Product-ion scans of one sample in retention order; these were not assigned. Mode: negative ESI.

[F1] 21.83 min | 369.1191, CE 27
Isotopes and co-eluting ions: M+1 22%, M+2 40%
119.0154; 2%
135.8478; 3%
142.9880; 2%
176.9658; 3%
183.0069; 21%
184.0152; 9%
185.0005; 2%
198.0307; 2%
311.1616; 100%
312.1637; 22%
313.1612; 8%
314.1653; 2%

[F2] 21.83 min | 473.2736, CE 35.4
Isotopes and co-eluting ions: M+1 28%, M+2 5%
100.0387; 1%
112.9743; 2%
119.0136; 3%
134.0051; 1%
159.0633; 2%
183.0033; 1%
189.1230; 1%
205.0307; 1%
205.1531; 9%
206.1542; 1%
207.0248; 1%
210.7813; 1%
221.9939; 1%
257.0138; 2%
264.9797; 1%
265.1185; 2%
265.1476; 2%
267.1044; 2%
284.9893; 1%
297.1416; 2%
301.1415; 1%
304.9745; 1%
316.9513; 1%
330.9764; 1%
341.1451; 1%
342.9866; 1%
354.9477; 1%
386.9824; 1%
416.2017; 1%
434.9731; 1%
435.9802; 2%
457.2144; 1%
457.2427; 7%
458.1545; 1%
458.2441; 2%
473.2729; 100%

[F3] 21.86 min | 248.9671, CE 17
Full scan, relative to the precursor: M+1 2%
112.9804; 1%
129.9630; 1%
222.9955; 2%
248.9665; 100%

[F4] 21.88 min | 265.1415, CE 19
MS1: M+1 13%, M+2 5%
100.0953; 1%
111.0192; 2%
132.9857; 4%
133.0367; 5%
148.9522; 5%
181.0158; 3%
188.1046; 1%
198.9735; 4%
204.9758; 4%
206.9998; 2%
208.0833; 2%
218.0193; 5%
225.9921; 1%
226.9756; 2%
238.0040; 4%
265.1421; 100%

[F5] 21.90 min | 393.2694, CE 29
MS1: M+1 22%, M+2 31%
108.8986; 4%
118.0279; 3%
118.9910; 3%
143.9953; 4%
168.9866; 3%
169.9549; 3%
183.0104; 10%
183.8459; 4%
184.9983; 4%
185.9961; 5%
190.9863; 4%
192.9733; 5%
204.9711; 4%
214.9856; 3%
218.1217; 4%
237.0041; 4%
238.9880; 3%
240.9839; 5%
242.9856; 7%
251.9875; 6%
253.0056; 3%
271.0140; 3%
271.1593; 4%
286.9906; 6%
297.1308; 3%
298.1399; 4%
311.1640; 7%
316.9761; 5%
324.9929; 3%
333.0931; 4%
334.9411; 3%
337.1759; 3%
337.2012; 3%
339.1358; 4%
339.1913; 100%
351.0161; 3%

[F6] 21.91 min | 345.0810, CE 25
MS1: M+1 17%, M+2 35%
108.9851; 7%
112.8916; 5%
112.9841; 12%
119.0146; 45%
130.9861; 9%
133.0334; 7%
141.0835; 12%
146.0235; 11%
149.0170; 5%
168.9844; 6%
188.1666; 8%
189.0264; 4%
192.0022; 6%
201.9857; 9%
204.9829; 8%
219.0018; 8%
225.0463; 7%
227.0753; 7%
229.0966; 6%
238.9880; 5%
240.9843; 10%
243.9972; 6%
244.9786; 5%
245.0914; 8%
248.9665; 100%
253.0306; 9%
262.9883; 8%
268.9793; 7%
271.0046; 6%
275.1475; 4%
278.9730; 7%
282.9769; 15%
284.9657; 5%
291.0927; 9%
306.9762; 5%
307.0007; 5%

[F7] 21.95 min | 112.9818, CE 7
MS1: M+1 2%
112.9804; 100%
113.3323; 23%

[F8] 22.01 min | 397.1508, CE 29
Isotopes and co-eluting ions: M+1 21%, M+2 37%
183.0073; 21%
183.9907; 3%
184.0134; 3%
185.0040; 3%
325.1795; 9%
339.1922; 100%
340.1944; 25%
341.1871; 5%

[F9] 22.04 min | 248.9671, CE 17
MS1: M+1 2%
118.9863; 3%
210.9771; 4%
248.9672; 100%

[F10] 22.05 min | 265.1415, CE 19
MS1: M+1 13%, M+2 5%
101.0200; 1%
116.9754; 6%
116.9864; 4%
135.0288; 3%
138.1173; 5%
139.9896; 2%
140.9925; 2%
152.8627; 2%
179.9807; 4%
180.9906; 3%
185.0022; 1%
211.0562; 1%
222.0473; 2%
222.9928; 1%
224.0800; 3%
245.9880; 4%
246.9882; 1%
247.0101; 1%
265.1418; 100%

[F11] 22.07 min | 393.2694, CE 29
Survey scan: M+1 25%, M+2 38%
110.0632; 2%
112.9804; 3%
118.9892; 2%
119.0309; 2%
129.0476; 2%
136.0138; 3%
170.9829; 4%
182.9916; 3%
183.0094; 6%
238.0011; 5%
250.0068; 4%
253.0000; 3%
265.1385; 2%
271.9972; 5%
278.0371; 3%
281.1056; 3%
292.9799; 2%
296.0094; 5%
299.0605; 2%
309.0459; 3%
309.9177; 2%
309.9789; 2%
312.1609; 2%
314.9780; 3%
325.9659; 4%
329.9953; 2%
335.3181; 4%
337.1864; 3%
338.2118; 3%
339.1904; 100%
339.7824; 2%
354.9638; 4%
376.9770; 2%

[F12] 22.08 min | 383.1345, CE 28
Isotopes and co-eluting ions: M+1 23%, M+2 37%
183.0065; 19%
184.0126; 7%
225.0566; 2%
311.1637; 8%
312.1659; 3%
325.1764; 100%
326.1800; 29%
327.1741; 9%
333.9354; 2%
337.3376; 3%

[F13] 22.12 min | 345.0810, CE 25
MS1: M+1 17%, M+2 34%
112.9843; 7%
119.0138; 78%
120.9896; 5%
128.9923; 6%
138.9903; 7%
146.0145; 8%
148.0201; 12%
152.8713; 6%
160.9974; 13%
164.9844; 8%
171.0092; 14%
180.0735; 8%
190.9567; 7%
202.0186; 7%
215.1133; 5%
216.9776; 17%
222.9978; 11%
242.9795; 9%
245.0931; 13%
245.9933; 5%
248.9651; 100%
253.0289; 10%
257.0425; 8%
258.0203; 8%
273.0238; 8%
278.9619; 7%
280.9827; 5%
286.9799; 11%
287.0267; 5%
292.0882; 12%
293.0515; 10%
295.7936; 19%
304.9710; 6%
325.9862; 7%
328.9692; 12%
345.0791; 23%

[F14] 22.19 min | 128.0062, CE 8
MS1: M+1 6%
116.8349; 100%
128.0033; 84%

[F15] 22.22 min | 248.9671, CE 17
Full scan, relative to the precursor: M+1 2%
140.9884; 1%
175.9257; 1%
248.9663; 100%

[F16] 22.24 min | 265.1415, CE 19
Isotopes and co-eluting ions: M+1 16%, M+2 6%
110.9833; 4%
116.9866; 5%
130.9636; 2%
146.0576; 4%
150.8802; 2%
161.9926; 2%
186.0096; 3%
190.9670; 2%
193.9976; 1%
197.9532; 3%
202.0006; 3%
220.9798; 2%
225.1459; 3%
244.9622; 2%
265.1407; 100%

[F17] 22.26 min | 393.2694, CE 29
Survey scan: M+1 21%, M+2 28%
112.0055; 15%
116.0623; 12%
144.0014; 15%
151.0232; 10%
183.0063; 17%
188.9938; 10%
189.0656; 12%
205.9985; 8%
223.9982; 13%
244.9839; 9%
253.0942; 11%
256.9922; 12%
260.9765; 13%
266.0458; 10%
273.0729; 21%
278.9372; 11%
278.9785; 10%
284.9892; 12%
289.0180; 12%
292.9763; 13%
294.2149; 9%
311.1142; 8%
311.1607; 20%
312.1656; 35%
314.9831; 10%
328.9749; 8%
334.9857; 11%
336.0253; 13%
337.1721; 24%
337.1994; 18%
339.1352; 21%
339.1596; 28%
339.1926; 100%
374.9757; 8%
376.9701; 11%
379.0562; 10%

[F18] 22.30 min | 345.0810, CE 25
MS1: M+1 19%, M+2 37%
119.0125; 100%
120.0154; 11%
120.9821; 19%
122.9854; 12%
129.0612; 15%
134.8589; 16%
134.9844; 20%
142.9882; 11%
144.0018; 9%
146.0102; 10%
149.0085; 7%
158.9846; 8%
162.0165; 8%
167.9901; 7%
177.0448; 8%
202.9815; 6%
216.9762; 9%
222.9560; 12%
245.0891; 22%
246.0917; 16%
248.9176; 15%
248.9665; 67%
264.0453; 10%
266.0008; 8%
266.9843; 8%
272.0316; 12%
281.0568; 14%
287.0049; 14%
288.9589; 10%
292.0866; 7%
306.9336; 7%
312.1791; 9%
324.9861; 12%
325.9103; 11%
326.0035; 7%
327.1423; 15%

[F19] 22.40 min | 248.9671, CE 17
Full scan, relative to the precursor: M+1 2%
136.0829; 1%
183.0152; 1%
248.9673; 100%

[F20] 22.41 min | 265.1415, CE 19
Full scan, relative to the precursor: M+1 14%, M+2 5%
109.0044; 3%
116.9932; 4%
121.0376; 1%
135.0286; 5%
135.0381; 3%
144.0222; 5%
163.0224; 2%
168.9869; 4%
186.9886; 1%
188.9890; 2%
192.0296; 2%
206.9998; 3%
216.9805; 3%
220.9746; 2%
222.9971; 3%
246.9869; 2%
248.9841; 5%
265.1418; 100%

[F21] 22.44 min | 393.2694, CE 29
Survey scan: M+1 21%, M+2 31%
108.8986; 13%
111.0057; 15%
111.0352; 33%
119.0115; 11%
135.9976; 12%
145.0986; 11%
146.0230; 13%
153.9845; 17%
165.0836; 21%
168.9861; 16%
172.1039; 31%
183.0060; 22%
186.9934; 12%
190.0106; 20%
190.9518; 14%
196.9989; 12%
197.9875; 13%
198.0144; 14%
218.9865; 21%
225.0200; 19%
240.9839; 18%
241.0031; 22%
243.9877; 15%
246.9555; 14%
261.0326; 12%
267.9752; 13%
268.9794; 21%
288.9648; 11%
290.9749; 14%
308.0060; 18%
309.1642; 11%
311.1634; 12%
328.9651; 17%
337.1602; 18%
339.1926; 100%
377.0743; 22%

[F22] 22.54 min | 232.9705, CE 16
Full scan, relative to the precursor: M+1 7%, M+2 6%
108.0175; 3%
108.9822; 2%
109.0260; 86%
110.0170; 2%
110.0305; 6%
125.0159; 2%
136.9333; 4%
146.0100; 4%
146.0232; 3%
153.0152; 100%
154.0184; 13%
158.9819; 5%
161.0191; 2%
175.9992; 4%
186.9458; 2%
186.9747; 6%
192.9781; 2%
196.9021; 5%
214.9092; 4%
215.9107; 2%
216.9065; 3%
216.9819; 3%

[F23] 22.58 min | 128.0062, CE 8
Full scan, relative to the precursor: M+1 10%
128.0064; 100%

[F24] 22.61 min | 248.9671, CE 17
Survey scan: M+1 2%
126.9872; 1%
128.0058; 1%
202.9939; 2%
206.1318; 2%
210.9662; 1%
248.9677; 100%

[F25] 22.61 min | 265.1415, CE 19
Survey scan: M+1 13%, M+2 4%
100.0808; 2%
116.8699; 6%
116.9902; 3%
119.0889; 1%
130.0264; 1%
136.0818; 2%
136.9956; 9%
141.0172; 2%
147.9946; 3%
150.8802; 1%
168.0487; 1%
177.0009; 2%
179.0338; 3%
183.0105; 3%
187.0601; 3%
196.0911; 4%
198.9917; 1%
218.9868; 3%
220.9778; 7%
223.0447; 1%
225.0705; 1%
231.0471; 3%
240.9793; 3%
244.9838; 3%
265.1418; 100%

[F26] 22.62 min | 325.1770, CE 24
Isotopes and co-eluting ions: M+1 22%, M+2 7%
119.0478; 7%
125.0018; 1%
130.9855; 2%
143.0422; 2%
147.0756; 1%
154.8625; 2%
172.0044; 2%
179.0943; 1%
182.9352; 1%
183.0067; 32%
184.0146; 14%
184.9944; 1%
192.0264; 2%
197.0211; 5%
199.0037; 2%
209.0437; 1%
210.8347; 1%
211.0421; 2%
212.0463; 2%
216.9916; 2%
222.9874; 1%
225.0543; 2%
238.0425; 10%
238.9812; 3%
239.0487; 5%
240.9838; 1%
246.0097; 2%
256.0201; 2%
262.2196; 2%
265.1392; 1%
265.9956; 1%
282.1220; 1%
284.0260; 1%
298.1519; 1%
312.0915; 1%
325.1765; 100%

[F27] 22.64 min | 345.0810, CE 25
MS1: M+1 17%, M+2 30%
115.0438; 14%
118.0283; 15%
119.0140; 86%
141.0090; 18%
154.0316; 10%
154.9889; 19%
162.9915; 16%
164.0414; 19%
164.9804; 13%
167.9999; 21%
171.0198; 12%
172.1087; 7%
183.9848; 12%
185.0368; 9%
190.9855; 12%
194.9815; 9%
215.9825; 7%
239.9849; 11%
240.9885; 10%
245.0872; 16%
245.9987; 7%
248.9674; 100%
248.9896; 18%
249.9706; 12%
260.0209; 8%
266.0165; 12%
273.0684; 12%
276.9890; 20%
279.1123; 8%
288.9826; 11%
291.0639; 8%
306.9708; 11%
316.9856; 12%
317.2427; 11%
330.9689; 13%
345.0788; 18%

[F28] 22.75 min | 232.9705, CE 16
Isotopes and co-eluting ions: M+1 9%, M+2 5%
108.0156; 6%
109.0254; 88%
110.0263; 11%
117.9975; 5%
131.0384; 4%
134.0564; 2%
145.0108; 3%
146.0202; 10%
147.0421; 3%
152.9832; 2%
153.0144; 100%
154.0146; 5%
155.0210; 3%
162.9957; 3%
175.9819; 4%
177.0030; 3%
191.0427; 2%
216.0182; 2%
219.9974; 4%

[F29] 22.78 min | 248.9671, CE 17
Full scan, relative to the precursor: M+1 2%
127.9030; 4%
135.0253; 1%
160.0267; 1%
175.0396; 1%
177.0307; 1%
229.9829; 2%
248.9671; 100%

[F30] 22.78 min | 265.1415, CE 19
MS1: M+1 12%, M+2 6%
111.0053; 3%
120.9874; 1%
126.9009; 2%
140.9958; 2%
152.0330; 2%
152.8713; 2%
164.9531; 3%
175.0350; 3%
178.9655; 3%
216.9817; 2%
226.9891; 2%
232.0593; 2%
237.9888; 3%
244.9440; 2%
246.0151; 2%
265.1402; 100%

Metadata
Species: Homo sapiens
Acquired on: Agilent 6550 QTOF
Study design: Case-control metabolomics of follicular fluid from women undergoing IVF, comparing women with unexplained infertility to controls whose male partners had abnormal semen parameters. Samples were analysed by HILIC and reversed-phase LC-MS/MS in positive and negative modes.
Preparation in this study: Chloroform-methanol (2:1) extraction split into aqueous and organic fractions, reconstituted in methanol-water with reserpine internal standard; HILIC and RPLC on Agilent 6550 Q-TOF, positive and negative ionization.
Run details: material: follicular fluid; method: HILIC negative mode; sample source: Follicular fluid; fertility status: Control
Dataset: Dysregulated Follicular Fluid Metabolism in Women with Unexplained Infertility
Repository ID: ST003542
